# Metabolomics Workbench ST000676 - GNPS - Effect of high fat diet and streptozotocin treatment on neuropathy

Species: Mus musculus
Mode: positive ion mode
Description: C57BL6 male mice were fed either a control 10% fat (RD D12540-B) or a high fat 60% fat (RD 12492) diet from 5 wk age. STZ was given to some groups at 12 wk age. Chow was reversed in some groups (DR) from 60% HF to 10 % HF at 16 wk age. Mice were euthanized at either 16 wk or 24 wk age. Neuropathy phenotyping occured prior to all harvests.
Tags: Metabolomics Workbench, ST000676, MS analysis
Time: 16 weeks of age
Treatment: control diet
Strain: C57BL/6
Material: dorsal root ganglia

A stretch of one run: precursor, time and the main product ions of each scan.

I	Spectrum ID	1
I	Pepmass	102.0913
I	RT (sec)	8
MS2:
- (60.046,100)
- (102.089,88)
- (60.082,19)

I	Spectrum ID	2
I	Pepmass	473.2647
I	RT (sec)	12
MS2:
- (59.061,100)
- (301.133,36)
- (417.252,23)
- (88.110,12)
- (412.976,10)
- (413.028,10)
- (412.868,8)
- (195.051,7)
- (413.249,5)
- (128.951,4)

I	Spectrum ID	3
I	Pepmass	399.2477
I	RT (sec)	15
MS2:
- (338.959,100)
- (299.154,35)
- (381.303,31)
- (256.958,30)
- (199.066,26)
- (317.112,21)
- (59.062,18)
- (382.335,8)
- (88.110,4)
- (381.332,3)
- (128.950,2)

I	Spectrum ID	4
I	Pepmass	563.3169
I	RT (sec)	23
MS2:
- (563.319,100)
- (285.170,51)
- (284.969,26)
- (285.150,23)
- (112.896,22)
- (285.090,13)
- (400.285,12)
- (389.100,12)
- (235.056,9)
- (503.225,9)
- (436.986,8)
- (136.934,7)
- (59.061,6)
- (173.079,5)

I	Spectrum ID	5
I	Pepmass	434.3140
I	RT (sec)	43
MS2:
- (399.329,100)
- (417.224,38)
- (417.203,31)
- (417.338,24)
- (351.167,20)
- (381.330,19)
- (119.084,14)
- (88.114,13)
- (417.259,13)
- (373.954,12)
- (59.062,12)
- (399.288,11)
- (353.322,10)
- (287.193,9)
- (135.082,7)
- (393.296,7)
- (381.305,7)
- (149.031,7)
- (183.112,5)
- (177.087,5)
- (311.273,5)
- (156.089,4)

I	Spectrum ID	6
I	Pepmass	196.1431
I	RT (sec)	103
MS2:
- (154.977,100)
- (113.951,91)
- (196.144,37)
- (69.962,11)
- (154.098,10)
- (71.942,8)
- (179.097,7)
- (112.051,7)
- (137.107,6)
- (131.962,5)
- (73.030,4)
- (178.119,3)
- (54.940,2)
- (151.097,2)

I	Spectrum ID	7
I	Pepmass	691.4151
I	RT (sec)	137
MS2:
- (413.266,100)
- (691.418,53)
- (301.141,31)

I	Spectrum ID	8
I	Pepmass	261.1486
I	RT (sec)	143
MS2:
- (98.977,100)
- (158.993,32)
- (160.041,29)
- (141.006,24)
- (208.181,23)
- (160.009,21)
- (201.061,14)
- (218.127,12)
- (201.023,11)
- (139.998,10)
- (140.003,10)
- (99.979,9)
- (244.160,9)
- (220.060,9)
- (178.092,8)
- (159.995,7)
- (226.203,6)
- (226.118,6)
- (219.066,6)
- (178.067,5)
- (172.111,5)
- (160.000,5)

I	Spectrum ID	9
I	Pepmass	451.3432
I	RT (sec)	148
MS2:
- (451.348,100)
- (59.064,25)
- (173.079,9)
- (392.285,6)
- (301.139,5)
- (391.148,5)
- (60.066,5)
- (391.017,4)
- (60.083,3)
- (391.277,3)
- (415.132,2)
- (393.239,2)
- (393.293,2)
- (433.147,2)
- (268.971,2)
- (433.300,2)
- (173.140,2)
- (368.961,2)
- (335.122,2)
- (432.975,2)
- (219.080,2)
- (388.983,2)

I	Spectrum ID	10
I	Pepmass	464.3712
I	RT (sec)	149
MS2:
- (464.376,100)
- (74.098,45)
- (171.138,7)
- (431.068,4)
- (102.129,3)
- (447.378,3)
- (302.151,3)
- (417.315,2)
- (88.117,2)
- (207.035,2)
- (429.089,2)
- (379.100,1)
- (343.012,1)
- (313.988,1)
- (165.044,1)
- (447.344,1)
- (447.275,1)
- (88.112,1)
- (402.028,1)

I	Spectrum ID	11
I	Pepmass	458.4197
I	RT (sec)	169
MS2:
- (458.421,100)
- (88.113,97)
- (441.320,70)
- (315.182,24)
- (423.308,16)
- (398.294,15)
- (153.018,9)
- (121.063,4)
- (59.063,4)
- (165.090,2)
- (133.088,2)

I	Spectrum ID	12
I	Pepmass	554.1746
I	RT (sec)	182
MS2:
- (371.101,100)
- (355.070,59)
- (554.178,38)
- (223.064,23)
- (281.051,18)
- (266.999,15)
- (537.150,10)
- (207.031,9)
- (519.134,7)
- (297.083,5)
- (445.123,3)

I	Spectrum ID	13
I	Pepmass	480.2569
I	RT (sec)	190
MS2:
- (88.113,100)
- (480.261,81)
- (89.117,37)
- (167.993,26)
- (462.255,16)
- (463.398,12)
- (439.323,7)
- (90.120,5)
- (445.360,4)
- (223.066,3)
- (89.074,2)
- (149.024,2)

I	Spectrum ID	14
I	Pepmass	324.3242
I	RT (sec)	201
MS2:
- (324.326,100)
- (149.023,17)
- (279.158,17)
- (205.086,6)
- (289.161,3)
- (242.250,2)
- (223.110,2)
- (279.092,2)
- (86.098,2)
- (307.239,1)
- (307.194,1)
- (131.068,1)
- (307.170,1)
- (306.221,1)
- (306.183,1)
- (240.128,1)
- (139.025,1)

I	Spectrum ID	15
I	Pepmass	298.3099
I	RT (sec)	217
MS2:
- (298.310,100)
- (151.028,15)
- (150.026,12)
- (149.023,10)
- (281.164,9)
- (256.963,5)
- (207.091,4)
- (206.088,2)
- (196.920,1)
- (60.047,1)
- (280.225,1)
- (84.083,1)
- (263.150,1)
- (280.298,1)
- (127.086,1)
- (205.084,1)
- (98.977,1)

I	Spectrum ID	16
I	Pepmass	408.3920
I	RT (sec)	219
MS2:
- (149.023,100)
- (391.284,70)
- (167.034,16)
- (279.159,11)
- (261.149,4)
- (113.133,3)
- (71.088,3)

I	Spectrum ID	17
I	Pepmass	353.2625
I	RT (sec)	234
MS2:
- (353.265,100)
- (74.098,13)
- (312.320,4)
- (75.100,4)
- (336.329,3)
- (128.952,2)
- (270.108,2)
- (202.917,2)
- (271.283,2)
- (293.172,2)
- (127.086,2)
- (59.064,1)
- (88.115,1)
- (270.126,1)
- (270.143,1)
- (335.223,1)

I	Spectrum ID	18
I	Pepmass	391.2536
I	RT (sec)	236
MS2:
- (149.023,100)
- (167.034,14)
- (279.159,9)
- (71.088,3)
- (261.148,3)
- (113.133,3)

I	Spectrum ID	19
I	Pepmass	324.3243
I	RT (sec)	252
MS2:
- (324.326,100)
- (149.024,12)
- (279.160,11)
- (205.085,6)
- (86.098,2)
- (279.089,1)
- (289.164,1)
- (251.186,1)
- (307.178,1)
- (289.204,1)
- (307.195,1)

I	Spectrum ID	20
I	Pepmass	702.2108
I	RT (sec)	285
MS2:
- (702.212,100)
- (371.100,40)
- (355.070,34)
- (429.088,27)
- (445.120,27)
- (341.018,14)
- (281.050,10)
- (667.176,9)
- (223.063,8)
- (297.082,6)
- (267.001,5)
- (519.138,3)
- (315.093,2)
- (207.032,2)
- (685.181,2)
- (503.100,1)
- (463.136,1)
- (221.082,1)

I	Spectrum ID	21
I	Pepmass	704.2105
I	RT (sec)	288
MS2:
- (704.212,100)
- (373.100,16)
- (447.120,16)
- (431.088,14)
- (357.068,14)
- (371.102,11)
- (355.070,10)
- (669.173,8)
- (372.103,7)
- (445.118,6)
- (343.017,6)
- (429.088,6)
- (356.071,6)
- (430.088,5)
- (341.020,5)
- (223.061,5)
- (281.051,5)
- (446.119,4)
- (283.046,3)
- (342.019,2)
- (297.083,2)
- (266.999,2)

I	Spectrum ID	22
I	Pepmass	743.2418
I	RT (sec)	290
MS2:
- (743.238,100)
- (628.540,17)
- (353.162,10)
- (683.000,9)
- (683.122,9)
- (59.062,5)
- (413.259,5)
- (352.357,4)
- (725.509,4)
- (683.174,4)
- (680.943,4)
- (576.939,4)
- (683.029,4)
- (726.520,3)
- (598.991,3)
- (175.120,3)
- (220.086,2)
- (353.349,2)
- (724.866,2)
- (683.277,2)
- (680.984,2)
- (558.981,2)

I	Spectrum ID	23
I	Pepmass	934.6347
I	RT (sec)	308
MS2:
- (934.639,100)
- (749.426,19)
- (693.360,11)
- (527.297,9)
- (731.414,7)
- (637.300,7)
- (805.486,6)
- (581.237,5)
- (471.239,4)
- (675.350,4)
- (415.175,3)
- (861.555,2)
- (619.287,2)
- (563.224,2)
- (787.469,2)
- (639.420,2)
- (583.364,2)
- (843.540,1)
- (917.606,1)
- (899.604,1)

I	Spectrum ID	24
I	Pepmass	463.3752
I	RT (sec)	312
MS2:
- (463.375,100)
- (338.343,11)
- (165.092,6)
- (193.084,6)
- (256.262,4)
- (446.122,3)
- (301.140,2)
- (430.094,1)
- (149.096,1)
- (73.078,1)
- (342.021,1)
- (59.063,1)
- (341.029,1)
- (107.084,1)
- (211.098,1)
- (147.082,1)
- (121.101,1)
- (381.297,1)

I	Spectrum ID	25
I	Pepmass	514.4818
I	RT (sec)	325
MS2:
- (514.484,100)
- (88.113,59)
- (413.268,42)
- (497.390,14)
- (247.136,12)
- (479.379,9)
- (291.157,8)
- (497.443,6)
- (113.059,5)
- (441.323,5)
- (479.355,4)
- (171.027,4)
- (301.138,3)
- (219.185,3)
- (181.089,3)
- (469.384,3)
- (497.270,2)
- (454.248,2)
- (427.305,2)
- (235.112,2)
- (394.288,2)
- (219.173,2)

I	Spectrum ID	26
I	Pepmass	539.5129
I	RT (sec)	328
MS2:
- (539.512,100)
- (88.113,37)
- (59.064,12)
- (522.422,11)
- (261.112,10)
- (495.301,9)
- (452.394,4)
- (522.396,4)
- (479.274,4)
- (452.422,3)
- (191.106,3)
- (481.253,3)
- (479.189,3)
- (251.090,3)
- (453.246,3)
- (149.098,3)
- (105.030,3)
- (252.120,2)
- (438.329,2)
- (537.712,2)
- (208.136,2)
- (497.265,2)

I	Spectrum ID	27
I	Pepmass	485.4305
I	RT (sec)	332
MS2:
- (485.430,100)
- (59.064,25)
- (468.366,3)
- (425.025,2)
- (425.194,2)
- (468.417,2)
- (88.113,1)
- (468.393,1)
- (132.142,1)
- (283.120,1)
- (468.251,1)

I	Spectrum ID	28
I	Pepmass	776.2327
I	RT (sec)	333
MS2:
- (776.229,100)
- (371.100,25)
- (355.070,23)
- (445.119,14)
- (429.092,14)
- (741.195,13)
- (503.112,11)
- (281.050,10)
- (341.015,8)
- (223.064,4)
- (266.998,3)
- (519.143,3)
- (415.038,2)
- (389.098,2)
- (591.526,1)
- (297.083,1)
- (725.162,1)
- (207.033,1)
- (297.073,1)
- (389.123,1)
- (503.087,1)
- (221.081,1)

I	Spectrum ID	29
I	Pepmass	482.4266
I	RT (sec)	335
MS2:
- (482.431,100)
- (441.297,17)
- (59.062,14)
- (465.386,7)
- (212.124,5)
- (88.115,3)
- (283.177,3)
- (464.370,3)
- (169.992,3)
- (464.401,3)
- (441.271,3)
- (464.239,2)
- (130.049,2)
- (414.272,2)
- (133.088,2)
- (166.096,2)
- (132.139,1)
- (204.143,1)
- (195.116,1)
- (193.090,1)
- (211.090,1)
- (464.424,1)

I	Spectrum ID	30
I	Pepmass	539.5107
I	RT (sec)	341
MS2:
- (539.514,100)
- (88.114,27)
- (261.105,9)
- (59.064,8)
- (522.410,5)
- (452.418,4)
- (521.419,4)
- (495.303,2)
- (521.145,2)
- (261.133,2)
- (479.273,2)
- (497.258,1)
- (495.324,1)
- (481.283,1)
- (105.034,1)
- (71.070,1)
- (282.061,1)
- (149.102,1)
- (254.078,1)
- (522.445,1)
- (479.097,1)
- (413.276,1)

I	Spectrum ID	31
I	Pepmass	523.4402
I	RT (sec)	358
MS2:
- (523.440,100)
- (132.137,27)
- (463.306,24)
- (59.062,20)
- (463.382,11)
- (165.091,11)
- (441.294,11)
- (88.115,9)
- (133.138,8)
- (463.404,8)
- (211.091,6)
- (133.148,5)
- (506.467,5)
- (506.398,3)
- (505.449,3)
- (477.410,3)
- (463.162,3)
- (193.085,3)
- (463.359,2)
- (253.115,2)
- (463.244,1)
- (217.085,1)

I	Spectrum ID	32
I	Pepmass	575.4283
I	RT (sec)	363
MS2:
- (575.428,100)
- (279.159,31)
- (280.162,28)
- (149.023,16)
- (205.086,12)
- (150.026,9)
- (206.090,9)
- (515.366,7)
- (296.191,2)
- (515.117,1)
- (88.118,1)
- (297.188,1)
- (515.403,1)

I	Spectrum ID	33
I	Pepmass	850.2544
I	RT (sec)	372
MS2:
- (850.251,100)
- (355.070,28)
- (371.101,22)
- (445.121,14)
- (815.213,12)
- (429.090,10)
- (341.018,6)
- (281.051,6)
- (503.110,5)
- (266.999,3)
- (577.124,3)
- (297.080,3)
- (519.147,3)
- (223.064,2)
- (415.041,1)
- (221.083,1)
- (463.127,1)
- (799.180,1)
- (593.154,1)
- (389.115,1)

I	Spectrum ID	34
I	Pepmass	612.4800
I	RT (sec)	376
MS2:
- (612.484,100)
- (539.396,45)
- (269.102,27)
- (251.093,16)
- (477.389,13)
- (500.244,10)
- (556.307,9)
- (223.096,9)
- (521.380,8)
- (225.112,6)
- (556.419,4)
- (499.247,3)
- (233.080,3)
- (287.113,2)
- (577.438,2)
- (487.057,2)
- (549.457,2)
- (444.181,2)
- (457.023,2)
- (205.089,2)
- (167.035,1)
- (207.104,1)

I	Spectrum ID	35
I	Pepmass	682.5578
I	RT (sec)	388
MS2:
- (682.560,100)
- (665.460,16)
- (88.114,10)
- (609.399,4)
- (553.333,3)
- (497.273,1)

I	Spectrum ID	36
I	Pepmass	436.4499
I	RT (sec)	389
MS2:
- (436.451,100)
- (354.375,24)
- (391.285,16)
- (149.023,12)
- (377.129,5)
- (419.312,3)
- (167.034,3)
- (279.161,2)
- (261.039,2)
- (419.366,2)
- (217.053,1)
- (88.115,1)
- (113.131,1)
- (395.088,1)
- (326.343,1)
- (127.142,1)
- (383.331,1)
- (71.088,1)
- (353.243,1)
- (401.336,1)
- (275.175,1)
- (158.155,1)

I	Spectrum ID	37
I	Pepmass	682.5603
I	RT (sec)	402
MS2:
- (682.562,100)
- (665.462,41)
- (88.113,18)
- (609.392,7)
- (553.341,5)
- (608.393,4)
- (497.263,3)
- (620.713,3)
- (496.274,2)
- (552.335,2)
- (665.542,2)
- (552.312,2)
- (664.463,2)
- (497.295,2)
- (609.422,2)
- (292.212,2)
- (624.471,1)
- (440.201,1)
- (403.046,1)
- (665.412,1)
- (664.489,1)
- (652.706,1)

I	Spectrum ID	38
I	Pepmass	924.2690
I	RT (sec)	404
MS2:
- (924.267,100)
- (355.068,18)
- (371.100,17)
- (429.089,14)
- (445.118,10)
- (889.230,10)
- (341.016,6)
- (281.051,4)
- (519.139,2)
- (503.106,2)
- (266.998,2)
- (223.062,1)
- (297.079,1)
- (651.142,1)
- (221.081,1)
- (577.120,1)
- (207.030,1)
- (782.562,1)
- (415.033,1)

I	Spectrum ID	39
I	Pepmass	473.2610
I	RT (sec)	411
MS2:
- (473.263,100)
- (413.266,35)
- (59.064,11)
- (301.138,3)
- (414.266,3)
- (88.114,2)
- (456.418,2)
- (415.281,2)
- (361.197,1)
- (195.074,1)

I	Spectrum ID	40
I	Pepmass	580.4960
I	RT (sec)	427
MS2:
- (302.144,100)
- (301.141,98)
- (451.342,46)
- (563.467,40)
- (181.049,28)
- (507.405,11)
- (237.111,8)
- (139.039,7)
- (209.117,6)
- (545.455,5)
- (293.175,5)
- (517.456,4)
- (489.393,4)
- (517.476,2)

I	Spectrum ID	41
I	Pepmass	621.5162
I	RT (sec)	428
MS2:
- (621.520,100)
- (604.492,13)
- (59.063,6)
- (526.213,4)
- (556.257,3)
- (59.071,2)
- (556.272,2)
- (526.240,2)
- (586.329,2)
- (575.460,1)
- (561.256,1)
- (561.223,1)
- (538.244,1)
- (177.116,1)
- (239.145,1)
- (133.085,1)
- (334.201,1)
- (604.456,1)
- (535.252,1)
- (352.195,1)

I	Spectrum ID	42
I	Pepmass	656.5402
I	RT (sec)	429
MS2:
- (656.540,100)
- (509.458,36)
- (591.372,35)
- (309.044,24)
- (639.432,20)
- (397.295,16)
- (411.314,16)
- (579.345,12)
- (621.419,11)
- (549.283,8)
- (281.014,7)
- (621.440,6)
- (337.075,6)
- (621.550,6)
- (425.321,6)
- (383.278,4)
- (369.265,4)
- (499.234,3)
- (337.091,3)
- (574.515,3)
- (467.377,3)
- (266.171,3)

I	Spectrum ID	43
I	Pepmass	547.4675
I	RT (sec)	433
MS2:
- (547.471,100)
- (221.113,32)
- (530.363,14)
- (277.179,7)
- (295.184,6)
- (305.135,6)
- (269.218,4)
- (235.098,3)
- (228.136,3)
- (134.092,3)
- (530.397,2)
- (503.437,2)
- (177.118,2)
- (298.162,2)
- (175.104,1)
- (87.053,1)
- (157.083,1)

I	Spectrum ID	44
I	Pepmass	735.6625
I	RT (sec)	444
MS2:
- (735.659,100)
- (610.258,15)
- (648.567,9)
- (648.544,7)
- (556.543,7)
- (88.113,5)
- (184.073,4)
- (356.972,4)
- (538.523,4)
- (628.260,3)
- (700.408,3)
- (357.977,3)
- (386.008,2)
- (313.275,2)
- (538.538,2)
- (640.333,2)
- (555.540,2)
- (537.537,2)
- (385.015,2)
- (700.390,1)
- (675.508,1)
- (670.343,1)

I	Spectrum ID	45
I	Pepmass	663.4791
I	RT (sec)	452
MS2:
- (607.391,100)
- (551.328,78)
- (495.266,65)
- (439.204,23)
- (383.140,8)
- (327.078,4)
- (661.337,2)

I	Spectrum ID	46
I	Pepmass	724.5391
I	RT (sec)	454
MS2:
- (664.455,100)
- (608.393,22)
- (552.329,13)
- (663.451,11)
- (496.267,8)
- (551.325,4)
- (495.264,4)
- (607.385,4)
- (665.458,2)

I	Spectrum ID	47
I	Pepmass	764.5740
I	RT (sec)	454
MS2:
- (764.571,100)
- (663.453,27)
- (102.128,25)
- (607.390,11)
- (551.332,7)
- (495.266,5)
- (762.128,1)
- (439.204,1)
- (101.107,1)
- (60.083,1)

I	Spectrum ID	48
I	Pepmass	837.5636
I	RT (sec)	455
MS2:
- (837.566,100)
- (175.119,92)
- (652.531,4)
- (777.399,4)
- (778.578,4)
- (175.036,4)
- (175.142,3)
- (834.874,3)
- (158.091,2)
- (777.384,2)

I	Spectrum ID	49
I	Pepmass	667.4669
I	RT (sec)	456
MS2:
- (667.464,100)
- (611.402,26)
- (610.404,14)
- (498.277,13)
- (607.394,12)
- (555.344,12)
- (497.272,9)
- (499.280,8)
- (554.339,5)
- (496.265,3)
- (553.346,3)
- (554.317,2)
- (554.368,2)
- (611.437,1)
- (442.218,1)
- (441.219,1)
- (384.153,1)
- (499.307,1)
- (495.269,1)
- (607.343,1)
- (443.208,1)
- (443.230,1)

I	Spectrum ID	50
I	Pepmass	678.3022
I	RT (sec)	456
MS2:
- (661.479,100)
- (661.440,93)
- (563.575,79)
- (663.438,72)
- (291.233,71)
- (580.540,54)
- (661.409,43)
- (317.252,20)
- (133.088,19)

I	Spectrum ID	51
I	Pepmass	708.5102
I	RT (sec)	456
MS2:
- (708.510,100)
- (663.452,56)
- (607.389,24)
- (551.325,17)
- (495.262,13)
- (439.203,2)

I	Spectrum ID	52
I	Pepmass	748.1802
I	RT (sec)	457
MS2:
- (86.071,100)
- (86.096,89)
- (86.081,67)
- (184.067,65)

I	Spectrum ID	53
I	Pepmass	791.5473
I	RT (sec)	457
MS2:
- (791.544,100)
- (129.103,26)
- (606.550,18)
- (685.439,8)
- (87.057,7)
- (605.541,2)
- (789.011,1)

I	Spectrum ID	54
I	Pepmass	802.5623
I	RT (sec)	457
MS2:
- (802.573,100)
- (140.120,12)
- (139.123,9)
- (759.508,8)
- (761.445,6)
- (640.639,6)
- (784.662,6)
- (685.427,5)
- (749.471,5)
- (687.635,4)
- (784.629,3)
- (761.391,3)
- (686.455,3)
- (184.072,3)
- (701.383,2)
- (685.466,2)
- (604.581,2)
- (140.064,2)
- (622.605,1)
- (687.613,1)
- (686.427,1)

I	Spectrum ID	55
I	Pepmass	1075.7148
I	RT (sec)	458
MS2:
- (685.436,100)
- (1075.711,99)
- (413.266,15)

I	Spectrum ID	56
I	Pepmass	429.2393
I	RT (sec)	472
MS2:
- (165.084,100)
- (383.323,65)
- (89.121,28)
- (102.130,22)
- (295.194,13)

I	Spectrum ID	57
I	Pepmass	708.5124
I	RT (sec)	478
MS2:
- (708.517,100)
- (663.457,37)
- (607.393,22)
- (495.270,9)
- (663.503,7)
- (551.319,7)
- (495.257,5)
- (663.420,5)
- (551.343,3)
- (430.253,3)
- (593.545,3)
- (495.223,2)
- (691.468,2)

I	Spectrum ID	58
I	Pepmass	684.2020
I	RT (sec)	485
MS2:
- (684.202,100)
- (429.089,21)
- (341.018,12)
- (355.067,8)
- (221.084,4)
- (667.469,2)
- (281.050,2)
- (400.986,2)
- (266.999,2)
- (207.030,2)
- (295.096,1)
- (666.466,1)
- (415.032,1)
- (561.975,1)
- (147.067,1)
- (324.985,1)
- (223.064,1)
- (73.048,1)
- (474.996,1)
- (475.017,1)

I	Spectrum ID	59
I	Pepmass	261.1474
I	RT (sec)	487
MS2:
- (98.976,100)
- (159.036,52)
- (140.001,51)
- (159.002,47)
- (201.022,43)
- (141.007,37)
- (160.037,37)
- (159.996,28)
- (244.158,17)
- (218.184,16)
- (200.023,15)
- (158.996,9)
- (159.023,9)
- (59.061,8)
- (99.978,7)
- (99.986,7)

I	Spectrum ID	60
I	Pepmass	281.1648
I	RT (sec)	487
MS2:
- (151.028,100)
- (150.026,80)
- (149.023,58)
- (281.165,29)
- (207.091,20)
- (206.090,8)
- (121.028,5)
- (205.084,4)
- (122.031,4)
- (123.034,3)

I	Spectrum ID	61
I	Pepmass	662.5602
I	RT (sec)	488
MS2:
- (341.301,100)
- (662.552,93)
- (645.546,79)
- (607.396,41)
- (627.515,30)
- (302.143,23)
- (627.543,19)
- (645.364,18)
- (301.138,17)
- (361.273,16)
- (269.221,15)
- (585.340,13)
- (287.247,10)
- (627.571,9)
- (495.271,7)
- (132.143,6)
- (88.110,5)

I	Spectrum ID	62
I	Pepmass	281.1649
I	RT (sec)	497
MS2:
- (151.028,100)
- (150.027,72)
- (149.023,55)
- (281.164,24)
- (207.091,23)
- (206.088,7)
- (205.084,4)
- (122.034,3)
- (123.034,3)

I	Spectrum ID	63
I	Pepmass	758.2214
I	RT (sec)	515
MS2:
- (758.221,100)
- (281.051,13)
- (503.107,11)
- (429.086,8)
- (341.015,5)
- (355.070,5)
- (415.034,4)
- (221.083,2)
- (147.065,1)
- (207.029,1)
- (326.965,1)
- (696.081,1)
- (299.057,1)
- (295.103,1)
- (266.997,1)
- (400.966,1)
